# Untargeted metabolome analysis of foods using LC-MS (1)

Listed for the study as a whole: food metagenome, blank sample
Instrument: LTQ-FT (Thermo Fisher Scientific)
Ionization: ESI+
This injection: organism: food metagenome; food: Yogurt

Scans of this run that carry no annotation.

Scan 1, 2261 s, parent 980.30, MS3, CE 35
962.0889:100
872.7193:81
965.7990:73
970.5961:61
808.3830:58
867.3248:45
809.1468:40
770.3784:34
856.6833:32
857.5483:28
714.4783:28
971.2015:26
849.3007:26
889.2918:26
817.2501:25
941.7353:22
948.3465:20
841.1714:20

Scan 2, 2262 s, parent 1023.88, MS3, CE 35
861.0652:100
1005.2443:80
817.5923:61
899.9066:43
996.7046:42
901.3645:41
851.6086:41
715.5419:39
910.8634:38
845.4146:37
887.9458:36
770.4738:36
1006.1174:35
771.2076:33
980.5281:33
950.7886:29
1014.3892:26
752.5785:25

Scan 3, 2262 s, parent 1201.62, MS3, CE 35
1173.6899:100
1038.6078:12
1183.7623:7
1157.7429:6
776.6647:5
1184.6854:5
1173.0535:4
1022.7455:4
600.6738:2
930.5216:2
1154.4753:2
994.7640:2
690.5817:1
968.8098:1

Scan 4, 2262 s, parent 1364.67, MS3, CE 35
1336.7507:100
1201.8256:7
1346.3634:5
1320.9955:5
1319.6022:3
1330.3831:2
924.8730:2
1121.4238:2
1347.8906:2
1316.8921:2
709.0867:2
820.1989:2
1103.6569:2
851.3435:2
1184.8582:2
1200.8398:2
1022.2898:1
1166.4645:1

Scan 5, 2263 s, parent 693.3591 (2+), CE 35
684.5713:100
710.4290:24
659.3217:21
619.3075:12
1000.5668:11
866.4807:9
528.2847:8
772.4211:8
676.0419:7
503.2504:7
1129.5723:6
627.8862:6
597.4918:5
727.4101:5
709.4616:5
883.4849:5
711.5046:5
865.7385:4

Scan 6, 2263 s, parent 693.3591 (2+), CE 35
684.6442:100
710.4650:20
659.3575:20
866.5283:12
1000.5551:9
619.2310:9
676.1491:8
685.4892:8
1129.4526:7
503.3316:7
711.5236:6
627.9505:6
727.4058:5
772.3427:5
660.3289:5
709.6609:5
1001.5899:5
867.5822:5

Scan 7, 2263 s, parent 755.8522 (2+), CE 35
1201.6079:100
1364.6708:99
682.9111:60
924.5273:46
674.1208:39
1038.5709:39
591.3731:36
920.4883:29
1267.5756:29
738.2876:28
1104.5007:26
587.2818:24
1365.7067:23
310.1790:23
601.4088:19
407.3226:16
726.4753:14
724.4307:12

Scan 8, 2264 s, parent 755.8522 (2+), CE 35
1364.6525:100
683.1047:97
1201.6594:96
1365.6957:63
1202.6371:63
924.4599:62
1038.5706:43
1104.4619:34
669.1760:34
1267.5310:31
591.4857:31
674.1382:30
738.2429:30
587.2774:29
925.5925:28
920.3919:28
739.0253:25
726.5484:24

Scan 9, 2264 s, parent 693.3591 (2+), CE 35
684.6895:100
710.4459:19
659.3249:16
685.5124:15
619.4177:11
866.5211:9
772.4382:7
503.3092:7
628.1329:7
528.2769:6
711.4617:6
660.2847:6
1000.4559:6
709.6398:5
597.4001:5
676.0884:5
867.5092:4
1129.4668:4

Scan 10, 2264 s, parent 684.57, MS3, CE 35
618.9292:100
675.7385:67
627.9023:40
596.4534:27
659.3707:24
554.2654:20
503.1133:17
569.5663:17
528.3544:15
604.8494:15
619.5684:15
372.2327:14
486.2015:12
511.2388:11
368.2780:10
468.3171:10
498.7851:10
666.9725:10

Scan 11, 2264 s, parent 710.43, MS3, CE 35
692.3259:100
682.5189:96
581.4781:93
482.4832:87
453.2856:82
353.3062:66
484.3116:57
425.2327:46
369.2158:37
342.2180:35
609.2510:21
228.7683:21
634.4812:20
662.5907:15
240.1410:14
579.2893:13
426.1945:13
221.8274:13

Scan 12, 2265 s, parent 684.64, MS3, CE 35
618.8643:100
628.1245:89
675.8289:84
619.5182:67
596.3364:51
676.4764:43
569.4813:39
597.5424:34
610.4886:34
532.1311:29
528.4544:27
604.9189:24
372.2905:23
243.1009:21
554.6495:20
609.7510:18
368.3062:18
511.1732:18

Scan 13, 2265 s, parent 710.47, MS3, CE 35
482.4115:100
692.4930:92
581.3474:92
682.6469:63
353.1920:46
484.4097:46
425.1425:45
453.2223:35
369.3384:27
340.1771:26
342.0566:25
448.3270:22
520.1826:20
471.2178:19
627.5172:15
634.6032:14
283.8581:13
239.9801:13

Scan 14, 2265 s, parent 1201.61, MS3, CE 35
1173.7250:100
1038.4714:5
1184.0439:4
1022.6426:2
715.9338:2
1157.5632:2
1166.7449:2
1018.2166:1
1021.5139:1
1171.9305:1
1184.7599:1
876.3062:1

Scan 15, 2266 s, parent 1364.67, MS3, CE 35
1336.6783:100
1201.6440:8
1266.5850:4
1347.5930:4
1329.8457:2
1185.7416:2
1319.9640:2
1168.9429:2
795.6987:1
597.4024:1
924.5005:1
1320.8209:1
1138.7693:1
854.1349:1
1166.9539:1
777.2702:1

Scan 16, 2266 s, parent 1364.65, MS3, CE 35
1336.6937:100
1201.7264:4
1347.8235:3
1200.9346:3
1173.2822:3
1329.7880:2
1142.8561:2
924.4167:2
1319.9150:2
1346.9749:2
573.2665:2
1185.2190:2
1299.8212:1
941.6107:1
1159.9490:1
1320.7188:1
583.3954:1
1217.5061:1

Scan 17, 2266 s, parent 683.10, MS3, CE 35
673.8806:100
669.2872:87
601.5506:76
618.1075:62
592.3008:57
667.8160:36
521.7057:24
570.0883:23
630.4018:22
674.6003:21
661.2767:18
632.3793:17
487.9390:15
583.6599:14
593.4866:14
570.9407:13
573.6540:13
466.1984:12

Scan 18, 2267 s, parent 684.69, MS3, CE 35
619.1006:100
628.1478:53
675.8835:53
596.5261:38
659.3961:29
528.3154:24
676.6131:22
554.3041:18
667.1934:18
605.7214:17
569.6738:15
503.1268:11
372.2966:11
610.2528:11
486.2380:11
628.9818:11
605.0062:11
610.9304:9

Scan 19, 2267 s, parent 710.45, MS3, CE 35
482.3636:100
453.0882:98
692.4273:89
581.3058:66
682.5792:59
369.2472:52
424.9628:50
353.2566:44
484.3802:35
340.1754:28
597.3777:25
662.5068:23
613.4479:22
634.4759:21
464.4747:20
240.1678:19
483.6912:17
425.5734:17

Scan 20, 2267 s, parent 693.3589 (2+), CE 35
684.5639:100
710.4340:27
659.2859:22
619.2617:13
1000.5158:13
866.4998:11
528.2874:8
503.3174:8
1129.5897:8
675.8568:6
772.4501:6
727.4910:5
709.5190:5
627.9057:5
711.5178:4
883.6074:4
867.5340:4
865.8982:4

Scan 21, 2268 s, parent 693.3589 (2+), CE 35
684.6682:100
659.3220:22
710.5347:15
866.3607:12
1000.5391:11
503.2664:9
709.8895:9
772.4713:9
619.2347:9
627.8627:7
711.5443:7
675.8961:6
660.3467:6
597.3471:6
528.2574:6
883.5288:5
676.7044:5
685.4761:5

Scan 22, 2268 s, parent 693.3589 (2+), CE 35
684.6890:100
710.4083:22
685.4988:22
659.3334:21
866.4963:11
1000.4978:9
503.3340:8
628.1624:8
772.4073:8
711.4598:8
528.2072:8
676.0971:7
619.2976:6
660.3544:6
620.1269:6
867.5041:6
1129.5798:5
883.4904:5

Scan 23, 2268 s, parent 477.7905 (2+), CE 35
412.3624:100
710.4772:38
468.9757:13
403.6129:13
398.3131:11
355.8300:11
711.5785:7
362.7347:6
823.6699:5
724.5799:4
245.1107:4
628.4721:3
327.3380:3
784.5634:3
460.0341:3
455.0656:2
404.3851:2
582.4256:2

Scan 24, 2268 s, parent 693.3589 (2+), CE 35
685.1463:100
711.4285:13
710.4579:12
659.3748:10
660.3730:10
620.1165:9
686.0904:8
628.5566:8
867.5289:8
1001.5717:7
676.6534:7
866.6862:5
503.3045:5
1130.6365:5
773.4654:5
772.4716:5
528.2718:4
712.4445:4

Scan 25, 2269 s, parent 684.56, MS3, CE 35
618.8929:100
675.8185:40
596.3900:26
627.9118:24
659.3901:22
528.3286:20
562.3220:15
610.3241:15
641.4636:10
243.1922:10
605.4985:10
619.5845:9
554.1942:9
350.2072:8
511.4603:7
368.3981:6
666.8852:6
372.3549:6

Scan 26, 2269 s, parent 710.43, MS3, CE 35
453.0610:100
682.3946:100
482.3491:83
581.4732:58
340.1734:35
692.4515:33
634.4415:32
595.3042:25
353.3503:23
425.2109:23
240.3440:22
662.6105:22
484.3615:22
597.4761:17
371.0340:17
342.1835:17
691.2811:16
466.4411:14

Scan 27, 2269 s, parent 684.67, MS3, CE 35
619.1734:100
675.7240:39
596.5184:37
554.3710:28
676.5977:21
627.7565:16
628.5666:16
528.3475:15
350.3338:14
659.2488:14
610.7034:13
368.3628:10
531.8112:9
372.3492:8
666.8563:8
562.4826:8
503.2308:8
494.1740:8

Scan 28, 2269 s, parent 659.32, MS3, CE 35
528.3439:100
511.3697:42
642.4716:20
641.4647:20
503.2394:13
494.2889:12
399.1092:11
510.5807:8
624.4577:7
225.9504:6
607.3348:6
486.2317:5
397.3669:5
372.2457:4
482.1403:4
493.4550:4
243.0960:3
394.8734:3

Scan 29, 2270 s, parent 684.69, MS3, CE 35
619.1107:100
675.7498:84
628.2731:44
610.6729:31
243.2180:23
596.3604:23
554.6281:21
528.2875:19
620.0706:17
562.6937:14
503.2701:14
659.4623:13
569.3842:13
676.5058:12
667.3339:11
368.3195:10
511.2258:8
498.8178:8

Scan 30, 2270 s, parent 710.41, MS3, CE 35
682.2409:100
482.3318:70
692.3624:64
453.0888:58
581.4592:39
340.2991:38
425.1940:32
484.4644:29
634.4594:16
580.6214:15
464.3319:15
353.4172:14
369.3852:13
613.5069:12
664.5148:12
471.3990:11
240.1589:11
674.2154:9

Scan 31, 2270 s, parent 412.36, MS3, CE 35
403.4960:100
398.3263:49
362.7284:29
355.7607:28
368.6181:14
389.7364:13
327.2389:11
347.0541:11
404.2273:8
359.2716:6
354.3881:6
255.9986:5
376.8718:5
384.2621:5
185.0791:4
394.9736:4
356.9372:4
305.5856:3

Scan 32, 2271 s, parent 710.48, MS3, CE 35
682.6165:100
692.5184:23
582.4639:16
599.3629:14
693.4328:14
675.5565:9
414.3691:8
327.2081:7
523.4136:7
680.6469:5
566.4722:5
384.3760:4
540.4202:3
564.4927:3
667.5161:3
650.7083:3
379.2512:3
665.5197:3

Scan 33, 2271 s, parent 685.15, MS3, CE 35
619.6111:100
676.4028:74
628.3319:28
554.7551:23
597.4286:18
569.6193:17
660.2631:15
610.6402:15
528.4431:14
596.4195:13
511.2994:12
372.3802:11
350.2260:11
503.2100:11
605.4076:11
629.1889:11
529.2507:8
555.4886:8

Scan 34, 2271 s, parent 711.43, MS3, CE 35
693.4363:100
682.9346:71
683.6995:45
425.1614:36
454.0389:32
485.3290:27
582.3625:25
482.7415:18
455.0265:18
581.2004:17
426.2991:16
483.5025:15
453.2149:11
681.4893:11
665.9566:10
222.1456:10
635.5679:10
692.5284:9

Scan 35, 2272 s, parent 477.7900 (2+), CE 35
412.3812:100
710.4678:37
468.9508:12
403.6218:12
398.4160:11
355.8488:8
362.8642:6
711.5958:5
724.5311:5
823.5189:5
245.2373:4
327.2267:2
582.3856:2
460.0612:2
541.3892:2
628.3843:2
784.5650:2
414.2696:2

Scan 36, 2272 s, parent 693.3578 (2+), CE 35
684.6288:100
710.4511:23
659.3090:20
866.5984:14
619.1906:13
628.0234:12
1000.5280:11
528.3223:9
772.5312:9
597.3356:7
676.1651:7
709.6082:7
503.2962:6
1129.5841:6
711.4965:5
727.4697:5
865.9500:5
1108.3955:4

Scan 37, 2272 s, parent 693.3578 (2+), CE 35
684.4578:100
685.1420:60
710.5138:35
659.3271:30
866.4549:23
1000.5794:15
619.2432:13
772.4376:12
628.0178:11
503.3300:10
528.3298:9
675.8704:9
620.1083:8
1129.5300:8
867.4998:8
660.4772:7
597.3550:7
709.6463:7

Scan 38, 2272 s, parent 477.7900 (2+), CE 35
412.4299:100
710.4911:28
469.0986:16
398.4915:11
403.5609:10
711.5148:9
362.8325:5
355.7101:5
823.4947:4
724.5021:3
413.3134:2
245.1427:2
404.3644:2
824.6856:2
582.5350:2
356.4215:2
784.5933:2
414.3407:2

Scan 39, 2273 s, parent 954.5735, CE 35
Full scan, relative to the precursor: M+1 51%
841.6107:100
795.5904:63
823.5568:54
936.6696:44
919.7603:36
806.5067:33
710.6390:29
924.6830:24
937.6258:19
693.3840:18
767.6844:14
778.6123:12
414.3870:11
788.6784:11
707.3588:10
327.2458:10
784.6705:8
541.4084:7

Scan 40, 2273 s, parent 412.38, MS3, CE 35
403.5927:100
398.2445:44
355.7654:39
362.8327:25
368.6029:17
327.2984:14
398.8922:10
376.7878:8
320.2466:8
347.1968:7
384.3096:7
356.9639:7
389.8502:5
394.8300:5
256.1439:4
185.0320:4
354.3154:4
282.7491:3

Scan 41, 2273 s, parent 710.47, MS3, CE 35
682.4250:100
692.5286:62
693.5626:30
599.5757:24
665.5090:21
582.3660:21
566.4426:17
675.3832:14
414.2895:10
327.3155:10
540.3465:10
523.3350:8
664.3895:6
666.5333:6
680.4770:6
368.4130:5
528.5555:5
583.5676:4

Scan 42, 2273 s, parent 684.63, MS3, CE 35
619.0328:100
675.7662:88
659.3127:46
627.8592:39
596.3902:31
628.5117:23
511.4543:22
554.3004:21
499.1013:20
610.2229:19
350.4069:17
642.4073:14
667.0372:13
510.5105:13
562.6849:13
503.2131:13
528.4166:12
676.6116:12

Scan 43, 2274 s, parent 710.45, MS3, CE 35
682.5251:100
482.4231:84
425.0753:65
692.3230:62
581.5311:56
453.3970:28
484.4610:27
340.1204:23
353.3421:20
369.3495:19
662.7736:17
634.5435:15
664.5479:14
562.5372:13
452.7723:12
665.6302:11
666.4160:10
567.7762:9

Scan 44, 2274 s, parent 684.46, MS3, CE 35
619.2025:100
675.7187:50
627.9521:30
596.5328:24
659.3248:18
605.0532:15
610.7485:14
554.4819:14
605.6623:11
676.5258:11
226.0690:11
660.5101:11
569.3794:10
597.4801:10
626.0548:10
528.2493:10
553.8660:8
540.9471:7

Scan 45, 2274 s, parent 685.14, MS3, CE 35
619.1881:100
676.1468:69
627.9097:36
528.3139:27
554.5018:23
596.4478:23
659.3799:21
498.6149:16
372.3937:16
511.3616:15
569.2433:14
610.0370:12
486.2512:11
350.3255:10
610.9922:10
510.2734:9
419.3768:9
368.3504:9

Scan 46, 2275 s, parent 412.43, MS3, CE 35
403.5789:100
398.5074:52
362.8144:30
355.7205:22
327.3004:11
369.0184:9
404.4366:9
347.1252:9
389.7392:7
356.3847:6
256.1542:6
368.1591:6
384.2025:3
376.8304:3
297.1859:3
354.0077:3
359.4505:2
185.1144:2

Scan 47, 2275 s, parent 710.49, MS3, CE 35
682.4703:100
692.4608:31
582.4869:27
693.5193:25
599.5099:11
675.6096:10
554.3188:10
327.3252:10
666.5977:8
384.2207:8
680.5220:7
414.3273:6
540.4911:5
297.3947:5
478.2263:5
396.3677:5
565.6737:4
665.4741:4

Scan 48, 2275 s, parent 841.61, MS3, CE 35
728.4282:100
823.5099:41
710.5888:29
693.6207:27
414.3055:20
515.2769:19
824.3152:8
806.5328:8
327.1265:7
811.4963:7
582.3824:7
565.4042:7
665.1091:6
386.2503:6
698.6592:5
691.0422:5
397.2275:5
729.8077:5

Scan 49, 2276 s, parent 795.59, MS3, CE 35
710.5551:100
777.5045:29
693.3840:27
665.5785:26
778.6101:11
384.1456:9
565.4756:8
378.2603:7
450.5724:7
447.2660:6
469.5676:6
297.3374:6
523.3323:6
540.4992:5
327.3782:4
401.4989:4
465.4324:4
492.3682:4

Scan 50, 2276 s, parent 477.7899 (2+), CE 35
412.3576:100
710.4918:39
468.8947:15
398.3503:12
355.7604:9
403.8927:9
362.8589:6
823.5776:5
711.5749:5
403.2738:4
724.4820:4
245.1417:4
628.4644:3
454.9073:3
784.5991:3
582.4992:3
460.3984:2
327.2970:2

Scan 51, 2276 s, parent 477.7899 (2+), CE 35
412.4417:100
710.4997:26
398.5056:11
468.8464:10
711.5145:9
403.9374:8
355.9493:7
469.4934:5
362.8533:5
403.3347:4
823.4933:4
245.2168:4
724.5424:3
628.4896:2
454.8698:2
784.6156:2
582.4745:2
460.1018:2

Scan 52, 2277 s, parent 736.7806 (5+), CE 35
957.8865:100
718.6701:64
934.2018:25
810.5326:24
405.9108:19
951.9833:15
527.4136:13
1994.9856:12
1052.2637:11
700.8362:11
1947.1261:10
867.1494:8
1014.0193:8
642.5038:7
789.5191:7
760.6435:6
811.5656:5
882.7959:4

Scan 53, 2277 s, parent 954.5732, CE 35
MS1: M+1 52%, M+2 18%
841.6053:100
795.5250:80
823.5435:62
936.6577:54
919.6219:41
806.6109:35
924.6496:31
710.6249:28
693.3955:25
767.5850:21
937.5851:18
778.5385:16
414.3336:14
707.5621:12
784.6359:9
541.5184:8
327.2787:8
384.2510:7

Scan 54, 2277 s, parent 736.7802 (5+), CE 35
957.7562:100
718.5897:69
810.5407:32
934.0745:31
405.8089:20
527.3956:15
700.9082:13
951.7525:13
1977.9679:11
789.3607:11
1937.9918:10
866.8697:9
1989.0618:8
1052.2898:6
1939.4861:6
1967.8806:5
882.7512:5
713.5894:5

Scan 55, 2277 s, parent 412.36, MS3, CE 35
403.9495:100
403.3142:64
355.7686:57
398.2855:52
362.7700:30
389.8027:17
347.1648:14
368.4952:13
327.2768:11
384.1993:11
354.3440:8
376.8481:7
359.0099:6
256.1880:5
389.0674:5
398.9508:5
394.3762:4
320.2776:4

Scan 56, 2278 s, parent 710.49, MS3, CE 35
682.4612:100
693.6108:28
692.6503:27
582.5989:21
599.5433:15
327.2688:10
554.5770:9
566.5416:9
414.3112:9
665.6477:8
675.2053:7
600.6793:6
397.3424:5
680.6486:5
583.6135:5
683.6849:4
565.2021:4
664.7554:4

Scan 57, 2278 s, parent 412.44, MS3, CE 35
403.9161:100
398.2963:57
362.6718:38
403.2965:37
355.7695:27
327.3194:17
398.9856:14
389.6254:14
368.6024:14
363.3043:13
384.2940:10
347.3006:9
354.1617:7
376.9060:6
390.2565:4
394.8021:4
282.9507:4
369.3291:3

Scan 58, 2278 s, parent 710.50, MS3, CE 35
682.4354:100
692.5146:23
599.5931:18
582.5309:15
693.5765:10
414.4244:9
666.6072:6
680.5031:5
665.5698:5
327.2655:5
540.2375:4
675.3724:4
566.6039:4
683.5181:3
664.5233:3
554.3377:3
523.6547:3
565.5777:3

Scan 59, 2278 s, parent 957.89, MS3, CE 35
945.8188:100
859.7099:84
725.3651:65
917.5751:55
908.1255:50
872.2520:49
939.7603:47
850.7475:46
898.5624:45
916.8069:43
908.9780:42
925.4965:30
707.6109:26
816.6003:26
919.7606:26
911.5841:23
731.7557:23
734.2438:22

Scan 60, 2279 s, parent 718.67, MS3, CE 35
700.9177:100
696.2908:36
577.4308:24
519.9958:17
701.7867:15
636.3388:8
550.3637:7
654.3508:6
485.1812:6
690.3310:6
573.6893:5
703.1470:5
540.5929:5
511.9072:5
574.3389:5
687.6993:5
683.7830:4
668.3979:4

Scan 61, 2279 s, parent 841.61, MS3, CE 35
728.4897:100
823.7191:32
710.5806:21
806.5629:15
414.2032:11
811.7197:10
824.7532:9
711.8273:6
693.5064:6
428.5113:6
654.5116:5
345.3949:5
682.4894:5
384.2448:4
790.2656:4
770.7923:4
515.3875:4
540.7895:3

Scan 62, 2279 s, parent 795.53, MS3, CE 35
710.5026:100
777.6960:18
778.5350:15
582.3705:11
386.3515:11
297.1535:10
299.3231:9
327.4033:9
676.5634:8
414.3357:8
345.2390:8
693.4997:8
395.1375:7
682.6649:7
734.4503:6
466.5490:6
494.5539:6
626.7479:6

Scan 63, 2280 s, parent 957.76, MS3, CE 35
850.4185:100
859.6443:97
945.7177:91
725.4193:78
872.4251:68
916.5363:65
816.3854:50
891.5100:35
913.5209:35
852.3769:28
889.4580:27
911.5921:26
918.8268:26
786.4302:25
707.3663:25
795.3312:24
539.7087:24
893.8156:23

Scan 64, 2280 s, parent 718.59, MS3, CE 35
700.7979:100
577.5313:25
511.3613:16
679.6799:14
454.9005:6
502.5683:5
654.5253:5
463.3344:5
214.1107:5
697.6269:4
540.5511:3
624.0624:3
520.3723:3
683.3599:3
657.5458:3
686.1660:2
580.1392:2
354.3419:2

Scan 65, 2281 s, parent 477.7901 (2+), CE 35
412.4336:100
710.5120:30
403.8340:11
398.4255:11
711.5003:10
468.8280:8
355.9657:6
469.4999:6
362.8047:6
245.1549:4
823.4913:3
784.6646:3
724.4775:2
455.0569:2
628.4548:2
327.3502:2
582.3973:2
413.4157:2

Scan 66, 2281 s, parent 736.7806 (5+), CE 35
957.8696:100
718.6529:56
934.1965:25
810.5142:22
405.8775:19
700.8903:17
527.3645:13
867.1301:12
951.7859:10
760.6865:9
1052.2299:9
789.5101:7
1013.7282:7
1977.7281:7
811.5616:6
1993.0636:5
642.5212:5
1942.9332:4

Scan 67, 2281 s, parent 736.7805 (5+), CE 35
957.7922:100
718.5887:44
1975.2008:39
810.5006:25
934.0228:25
405.9516:18
527.4794:12
700.7009:11
1052.1846:10
951.7603:10
774.6504:9
760.6334:8
789.4276:8
867.0566:8
1987.2789:7
882.7421:6
1870.9036:5
1073.9597:5

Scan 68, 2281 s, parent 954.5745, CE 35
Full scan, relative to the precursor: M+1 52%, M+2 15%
841.5818:100
795.5510:72
823.5376:50
936.6118:45
806.4641:34
919.6595:34
710.5554:30
924.7109:29
937.6288:17
778.6039:15
693.4512:15
767.6357:13
414.3712:10
541.3820:9
628.3825:8
582.4290:8
784.5964:7
327.2679:7

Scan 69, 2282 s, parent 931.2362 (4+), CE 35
860.3470:100
1192.6992:61
1159.6060:51
894.7431:46
869.9427:32
1994.5276:23
1957.3185:16
865.4662:15
1144.5848:14
1136.2418:14
989.2463:12
798.4136:11
890.2413:11
1963.6179:11
1974.7054:10
1290.0641:9
1145.5370:7
1999.1083:7

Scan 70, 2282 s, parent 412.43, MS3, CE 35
403.3880:100
398.3144:82
404.1010:80
362.7820:66
355.8200:45
389.9151:32
368.8643:27
398.9634:27
327.2927:16
368.2243:14
356.5569:13
347.1989:11
377.0858:10
256.1423:8
384.1874:8
347.9492:7
354.2120:6
394.8468:6

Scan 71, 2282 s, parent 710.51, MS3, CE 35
682.5621:100
599.5173:28
692.3399:20
693.5867:20
582.5229:14
675.5954:13
414.3661:12
327.1030:8
540.5034:7
528.8444:5
665.5320:5
523.2153:5
384.1725:5
565.4538:5
583.4694:5
666.4796:4
680.6906:4
537.1325:4

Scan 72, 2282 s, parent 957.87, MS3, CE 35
859.7255:100
946.0588:100
852.0952:49
917.0788:45
850.8593:42
939.6970:41
928.1381:34
942.3557:34
866.0209:32
824.5724:31
816.6024:29
945.3008:28
841.8694:25
919.2695:21
795.7070:21
725.4819:20
577.7243:19
787.1419:19

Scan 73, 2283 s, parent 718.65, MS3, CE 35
700.7303:100
519.8358:21
577.7404:16
449.4066:15
693.3747:15
706.6938:14
686.9451:11
577.0519:11
626.1691:8
683.1118:8
704.8549:8
701.6017:7
698.5447:7
696.7421:6
498.8580:6
500.1868:5
541.2174:4
569.4006:4

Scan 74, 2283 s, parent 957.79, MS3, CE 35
945.7355:100
859.7673:86
725.4096:69
816.7114:50
852.0491:46
850.6547:38
841.8271:33
889.3777:31
919.9810:31
896.0143:27
829.1916:25
908.7148:24
925.4880:24
807.5244:23
896.8380:21
577.4529:21
903.7412:20
921.8074:18
